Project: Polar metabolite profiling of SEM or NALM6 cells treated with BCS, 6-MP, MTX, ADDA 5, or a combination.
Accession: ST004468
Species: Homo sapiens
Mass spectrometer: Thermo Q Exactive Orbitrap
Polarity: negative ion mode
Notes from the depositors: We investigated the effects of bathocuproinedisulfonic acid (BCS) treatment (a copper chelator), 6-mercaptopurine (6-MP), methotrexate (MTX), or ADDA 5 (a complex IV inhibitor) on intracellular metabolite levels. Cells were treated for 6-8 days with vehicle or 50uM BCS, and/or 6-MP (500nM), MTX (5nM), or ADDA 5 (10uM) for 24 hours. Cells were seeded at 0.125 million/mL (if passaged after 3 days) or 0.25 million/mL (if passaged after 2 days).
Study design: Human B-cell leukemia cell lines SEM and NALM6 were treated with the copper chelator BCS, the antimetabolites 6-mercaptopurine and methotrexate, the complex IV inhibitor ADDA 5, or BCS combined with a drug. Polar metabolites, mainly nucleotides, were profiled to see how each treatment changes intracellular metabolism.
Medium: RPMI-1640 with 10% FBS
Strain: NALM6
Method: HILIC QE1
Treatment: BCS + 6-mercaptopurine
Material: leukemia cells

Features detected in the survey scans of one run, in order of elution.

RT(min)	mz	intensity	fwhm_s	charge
8.02	175.086	4.7e6	6	-
8.02	175.008	3.1e6	5	-
8.02	174.998	2.7e6	5	-
8.02	175.052	1.9e6	6	-
8.02	253.002	1.6e6	7	-
8.02	366.971	1.3e6	6	-
8.02	249.062	1.2e6	6	-
8.02	245.031	1.1e6	6	-
8.02	231.062	1.0e6	6	-
8.02	255.233	9.3e5	4	-
8.02	335.017	8.2e5	6	-
8.02	240.063	6.3e5	4	-
8.02	233.030	5.3e5	6	-
8.02	249.026	5.2e5	6	-
8.02	372.031	5.2e5	5	-
8.02	230.068	4.8e5	5	-
8.02	335.063	4.6e5	6	-
8.02	276.988	4.5e5	6	-
8.02	291.083	4.4e5	5	-
8.05	213.982	6.3e6	11	-
8.05	358.047	5.9e6	5	-
8.05	306.986	5.8e6	5	-
8.05	173.010	5.7e6	19	-
8.05	112.988	5.7e6	18	-
8.05	607.940	4.5e6	5	1
8.05	353.993	3.0e6	5	1
8.05	396.961	2.4e6	5	-
8.05	331.073	1.9e6	6	-
8.05	322.022	1.8e6	6	-
8.05	303.466	1.8e6	6	2
8.05	393.050	1.3e6	5	-
8.05	389.014	1.3e6	5	-
8.05	435.079	1.1e6	6	-
8.05	432.062	1.0e6	6	-
8.05	131.046	1.0e6	11	-
8.05	86.001	9.7e5	6	-
8.05	409.099	9.3e5	5	-
8.05	323.062	8.9e5	5	-
8.05	456.025	7.8e5	6	-
8.05	91.727	6.8e5	14	-
8.05	263.002	6.4e5	5	-
8.05	376.042	6.1e5	6	1
8.05	348.058	6.1e5	6	-
8.05	426.938	6.1e5	6	-
8.05	330.048	5.8e5	5	-
8.05	235.046	5.5e5	6	-
8.05	437.020	4.8e5	5	-
8.05	146.065	4.5e5	6	-
8.05	272.089	4.3e5	6	-
8.07	293.052	5.7e5	5	-
8.07	130.015	4.8e5	8	-
8.10	99.009	6.0e6	18	-
8.13	261.073	5.1e6	4	1
8.13	300.040	3.5e6	3	-
8.13	253.003	2.1e6	3	-
8.13	247.046	1.8e6	4	-
8.13	229.976	7.7e5	4	-
8.13	361.048	5.4e5	11	-
8.13	328.051	5.0e5	14	-
8.21	85.030	4.8e6	5	-
8.21	234.992	1.1e6	4	-
8.21	260.993	4.8e5	5	-
8.29	154.999	5.3e6	27	-
8.29	358.047	4.0e6	5	-
8.29	327.048	3.7e6	8	-
8.29	175.010	3.1e6	8	-
8.29	255.063	2.2e6	5	1
8.29	353.993	1.8e6	5	-
8.29	337.090	1.4e6	6	1
8.29	534.124	1.2e6	6	1
8.29	174.991	1.0e6	8	-
8.29	528.024	8.6e5	6	1
8.29	139.004	6.2e5	16	-
8.29	233.031	6.0e5	5	-
8.29	235.046	4.9e5	6	-
8.29	229.047	4.7e5	6	-
8.29	489.070	4.4e5	8	-
8.31	247.046	3.7e6	9	1
8.31	111.009	6.0e6	16	-
8.31	99.009	5.8e6	18	-
8.31	306.986	5.3e6	10	-
8.31	165.041	3.3e6	16	-
8.31	305.052	3.0e6	10	-
8.31	321.047	2.8e6	8	1
8.31	175.086	2.7e6	6	-
8.31	178.032	2.5e6	8	-
8.31	331.072	2.2e6	10	1
8.31	157.014	2.1e6	14	-
8.31	152.060	1.9e6	10	-
8.31	344.061	1.4e6	8	-
8.31	141.020	1.3e6	14	-
8.31	170.010	1.2e6	16	-
8.31	278.999	1.0e6	4	-
8.31	169.014	9.9e5	14	-
8.31	339.058	9.1e5	3	-
8.31	168.028	9.1e5	13	-
8.31	217.035	9.1e5	14	-
8.31	292.068	8.5e5	10	1
8.31	291.073	8.0e5	5	-
8.31	349.042	7.8e5	3	-
8.31	338.074	7.7e5	4	-
8.31	222.044	7.6e5	5	-
8.31	258.986	7.5e5	8	-
8.31	153.031	7.2e5	14	-
8.31	293.052	7.0e5	8	-
8.31	234.992	7.0e5	7	-
8.31	153.020	6.8e5	13	-
8.31	245.031	6.7e5	10	-
8.31	319.079	6.6e5	10	-
8.31	159.030	6.0e5	18	-
8.31	183.077	5.9e5	6	-
8.31	337.042	5.6e5	8	-
8.31	263.041	5.5e5	5	-
8.31	249.026	5.5e5	5	-
8.31	334.077	5.4e5	4	-
8.31	259.978	5.4e5	5	-
8.31	242.068	5.1e5	4	-
8.31	265.057	4.8e5	10	-
8.31	295.068	4.4e5	10	-
8.34	262.057	5.2e5	5	-
8.34	362.994	4.9e5	5	-
8.34	276.988	4.4e5	7	-
8.37	385.063	3.6e6	8	1
8.37	209.031	3.6e6	14	-
8.37	219.051	2.2e6	11	-
8.37	174.964	1.2e6	6	-
8.37	146.052	8.5e5	10	-
8.37	133.014	8.1e5	14	-
8.37	100.041	6.6e5	19	-
8.37	181.992	4.5e5	13	-
8.39	231.051	5.8e5	10	-
8.39	214.049	3.3e6	13	-
8.39	323.063	2.3e6	8	1
8.39	406.009	2.0e6	10	-
8.39	175.039	1.8e6	5	-
8.39	197.003	1.1e6	22	-
8.39	366.971	1.1e6	10	-
8.39	390.082	1.1e6	8	-
8.39	409.100	1.0e6	10	1
8.39	278.060	9.7e5	10	-
8.39	174.041	9.2e5	21	-
8.39	140.035	7.5e5	13	-
8.39	185.987	6.9e5	14	-
8.39	332.063	6.7e5	11	1
8.39	172.025	6.4e5	13	-
8.39	382.025	6.2e5	6	-
8.39	183.013	5.7e5	8	-
8.39	391.089	5.2e5	10	-
8.39	405.069	4.4e5	3	-
8.39	248.078	4.3e5	8	-
8.45	309.019	5.3e6	6	1
8.45	123.999	3.6e6	29	-
8.45	229.977	2.4e6	5	-
8.45	163.052	6.4e5	13	-
8.45	231.051	5.2e5	6	-
8.45	108.022	5.2e5	11	-
8.45	327.034	4.5e5	8	-
8.45	317.033	4.5e5	14	-
8.47	573.032	1.8e6	8	1
8.47	257.982	4.9e6	6	-
8.47	169.992	3.7e6	21	-
8.47	155.993	2.8e6	21	-
8.47	396.999	2.5e6	6	1
8.47	74.025	2.5e6	11	-
8.47	96.970	1.8e6	21	-
8.47	117.019	1.6e6	14	-
8.47	104.035	1.6e6	13	-
8.47	393.049	1.5e6	13	1
8.47	118.051	1.5e6	11	-
8.47	132.030	1.4e6	11	-
8.47	366.067	1.2e6	11	1
8.47	138.986	1.2e6	18	-
8.47	151.052	1.1e6	14	-
8.47	109.041	1.1e6	21	-
8.47	136.040	1.1e6	16	-
8.47	189.004	9.1e5	8	-
8.47	152.989	8.9e5	21	-
8.47	125.024	8.4e5	13	-
8.47	259.985	7.9e5	20	-
8.47	172.959	7.7e5	5	-
8.47	214.036	7.4e5	8	-
8.47	365.037	6.8e5	3	-
8.47	110.991	6.3e5	16	-
8.47	212.076	6.1e5	13	-
8.47	174.999	5.1e5	6	-
8.47	276.073	4.9e5	6	-
8.47	167.989	4.6e5	10	-
8.47	265.057	4.4e5	6	-
8.47	245.972	4.4e5	4	-
8.47	211.073	4.2e5	6	-
8.49	261.073	2.3e6	6	1
8.55	307.065	5.2e6	3	1
8.55	347.039	5.2e6	3	1
8.55	277.057	5.1e6	3	-
8.55	435.079	4.9e6	3	1
8.55	306.986	4.8e6	3	-
8.55	257.982	4.8e6	3	-
8.55	261.073	2.7e6	3	-
8.55	413.067	2.6e6	5	-
8.55	327.048	2.5e6	8	1
8.55	249.062	2.4e6	3	-
8.55	320.063	2.3e6	3	-
8.55	396.961	2.1e6	3	-
8.55	675.070	1.7e6	3	-
8.55	569.013	1.7e6	3	1
8.55	558.066	1.4e6	4	1
8.55	229.977	1.0e6	3	-
8.55	335.017	9.9e5	10	1
8.55	255.233	9.5e5	3	1
8.55	525.038	8.0e5	4	-
8.55	381.982	8.0e5	5	-
8.55	302.052	7.7e5	8	1
8.55	262.018	7.7e5	11	-
8.55	364.992	7.5e5	3	-
8.55	429.062	6.6e5	5	-
8.55	294.084	6.4e5	11	-
8.55	335.063	5.9e5	14	-
8.55	589.027	5.8e5	9	1
8.55	337.999	5.8e5	10	1
8.55	225.052	5.7e5	4	-
8.55	353.009	5.7e5	11	-
8.55	417.116	5.6e5	6	-
8.55	261.063	4.8e5	10	-
8.55	322.981	4.5e5	3	-
8.55	153.990	4.5e5	6	-
8.55	293.176	4.5e5	10	-
8.55	272.089	4.4e5	5	-
8.55	369.021	4.3e5	5	-
8.61	75.009	4.2e6	6	-
8.63	76.988	5.4e5	6	-
8.65	676.073	4.8e5	13	1
8.69	105.019	4.1e6	10	-
8.69	142.999	3.9e6	13	-
8.69	80.965	1.4e6	6	-
8.69	196.062	1.3e6	6	-
8.69	78.959	1.2e6	5	-
8.69	177.029	9.8e5	5	-
8.69	124.040	9.1e5	11	-
8.69	154.051	8.7e5	5	-
8.69	189.052	7.6e5	5	-
8.69	152.035	7.2e5	6	-
8.69	125.024	6.8e5	5	-
8.69	98.025	6.7e5	6	-
8.69	129.031	6.5e5	11	-
8.69	161.009	6.3e5	5	-
8.69	123.009	5.5e5	11	-
8.69	132.030	4.9e5	5	-
8.69	214.073	4.3e5	5	-
8.69	83.025	4.3e5	11	-
8.72	257.982	4.6e6	5	-
8.72	306.986	4.0e6	6	-
8.72	89.025	3.6e6	8	-
8.72	391.034	3.0e6	8	-
8.72	413.067	2.5e6	8	1
8.72	381.982	1.8e6	8	-
8.72	320.063	1.8e6	8	1
8.72	291.084	1.5e6	8	1
8.72	275.041	1.4e6	3	1
8.72	229.012	1.3e6	5	-
8.72	336.106	1.2e6	5	-
8.72	566.980	1.2e6	10	-
8.72	274.057	1.2e6	3	-
8.72	179.046	1.1e6	6	-
8.72	365.084	1.1e6	4	-
8.72	302.052	1.1e6	7	-
8.72	366.971	1.1e6	6	-
8.72	255.233	9.9e5	6	1
8.72	336.071	9.5e5	5	-
8.72	381.045	9.0e5	8	-
8.72	558.066	8.9e5	10	-
8.72	341.045	8.7e5	9	1
8.72	247.094	8.5e5	4	-
8.72	259.057	7.5e5	5	-
8.72	319.079	7.4e5	6	1
8.72	248.969	7.2e5	3	-
8.72	319.031	7.0e5	3	-
8.72	72.993	6.8e5	6	-
8.72	499.062	6.2e5	10	-
8.72	229.977	5.3e5	8	-
8.72	497.051	5.1e5	6	-
8.72	290.991	4.9e5	6	-
8.72	273.073	4.8e5	10	-
8.72	385.016	4.5e5	7	-
8.72	283.265	4.3e5	10	-
8.72	603.092	4.3e5	9	-
8.72	322.981	4.3e5	5	-
8.80	435.079	6.4e6	6	1
8.80	307.065	1.3e6	6	-
8.80	366.067	1.1e6	8	-
8.80	248.078	8.7e5	8	-
8.80	290.991	6.1e5	8	1
8.80	259.978	6.0e5	8	-
8.80	245.972	5.8e5	3	-
8.80	428.028	4.6e5	8	-
8.82	366.971	1.1e6	18	-
8.82	193.062	7.3e5	8	-
8.82	153.031	6.4e5	19	-
8.82	157.014	5.8e5	8	-
8.82	134.047	5.4e5	16	-
8.82	174.041	4.9e5	18	-
8.82	102.056	4.3e5	13	-
8.82	199.991	4.3e5	13	-
8.82	178.051	4.2e5	8	-
8.85	257.982	6.0e6	8	-
8.85	363.034	5.9e6	6	-
8.85	381.982	5.9e6	4	1
8.85	367.053	4.8e6	5	-
8.85	106.996	4.4e6	6	-
8.85	138.020	4.3e6	18	1
8.85	123.999	4.3e6	6	-
8.85	146.046	4.1e6	13	-
8.85	413.067	3.8e6	4	1
8.85	169.992	3.5e6	19	1
8.85	274.057	2.9e6	4	1
8.85	117.019	2.9e6	6	-
8.85	110.025	2.9e6	19	-
8.85	504.059	2.9e6	6	-
8.85	390.037	2.5e6	4	-
8.85	506.059	2.4e6	6	-
8.85	408.048	2.4e6	5	-
8.85	277.057	2.2e6	6	-
8.85	275.041	2.1e6	6	-
8.85	426.023	2.1e6	5	-
8.85	320.063	2.0e6	8	1
8.85	136.041	2.0e6	18	-
8.85	248.969	1.9e6	7	1
8.85	365.084	1.9e6	6	-
8.85	160.041	1.9e6	18	-
8.85	249.062	1.9e6	4	1
8.85	302.052	1.8e6	6	-
8.85	335.017	1.7e6	4	1
8.85	458.041	1.7e6	5	1
8.85	112.988	1.7e6	8	-
8.85	385.063	1.6e6	5	-
8.85	457.057	1.5e6	8	1
8.85	381.045	1.4e6	6	-
8.85	305.052	1.4e6	8	-
8.85	382.966	1.4e6	3	-
8.85	318.095	1.3e6	5	-
8.85	74.025	1.3e6	18	-
8.85	531.988	1.3e6	10	-
8.85	259.985	1.3e6	4	-
8.85	255.233	1.3e6	6	1
8.85	364.070	1.2e6	4	1
8.85	138.986	1.2e6	18	-
8.85	189.052	1.1e6	5	-
8.85	113.025	1.0e6	16	-
8.85	152.989	9.8e5	19	-
8.85	109.041	9.6e5	26	-
8.85	321.047	9.2e5	6	-
8.85	319.031	9.1e5	8	-
8.85	124.041	8.7e5	8	-
8.85	144.030	8.1e5	23	-
8.85	364.992	7.9e5	8	1
8.85	114.020	7.9e5	19	-
8.85	294.084	7.7e5	6	-
8.85	323.063	7.5e5	6	-
8.85	140.035	7.4e5	8	-
8.85	229.012	7.3e5	8	-
8.85	212.057	7.2e5	13	-
8.85	426.938	7.2e5	4	-
8.85	534.959	7.1e5	3	-
8.85	369.004	7.0e5	4	-
8.85	213.002	6.9e5	5	-
8.85	141.019	6.8e5	8	-
8.85	168.984	6.8e5	19	-
8.85	276.988	6.7e5	6	-
8.85	170.010	6.5e5	16	-
8.85	110.991	6.3e5	19	-
8.85	368.009	6.3e5	4	-
8.85	293.176	6.2e5	10	-
8.85	152.035	6.2e5	18	-
8.85	335.063	6.1e5	11	-
8.85	198.004	6.1e5	6	-
8.85	337.090	5.9e5	13	1
8.85	276.073	5.9e5	8	-
8.85	125.025	5.8e5	18	-
8.85	267.073	5.7e5	4	-
8.85	246.062	5.7e5	4	-
8.85	563.950	5.6e5	4	-
8.85	335.044	5.5e5	5	-
8.85	78.959	5.5e5	5	-
8.85	231.051	5.2e5	6	-
8.85	264.073	5.2e5	5	-
8.85	365.054	5.1e5	5	-
8.85	323.029	5.1e5	5	-
8.85	121.041	5.1e5	15	-
8.85	142.015	5.0e5	23	-
8.85	260.993	4.9e5	3	-
8.85	393.050	4.8e5	4	-
8.85	511.974	4.7e5	3	-
8.85	185.987	4.7e5	19	-
8.85	130.015	4.7e5	18	-
8.85	167.005	4.6e5	18	-
8.85	374.042	4.6e5	3	-
8.85	169.008	4.5e5	19	-
8.85	163.052	4.4e5	16	-
8.85	261.062	4.4e5	6	-
8.85	153.020	4.3e5	15	-
8.85	183.013	4.3e5	16	-
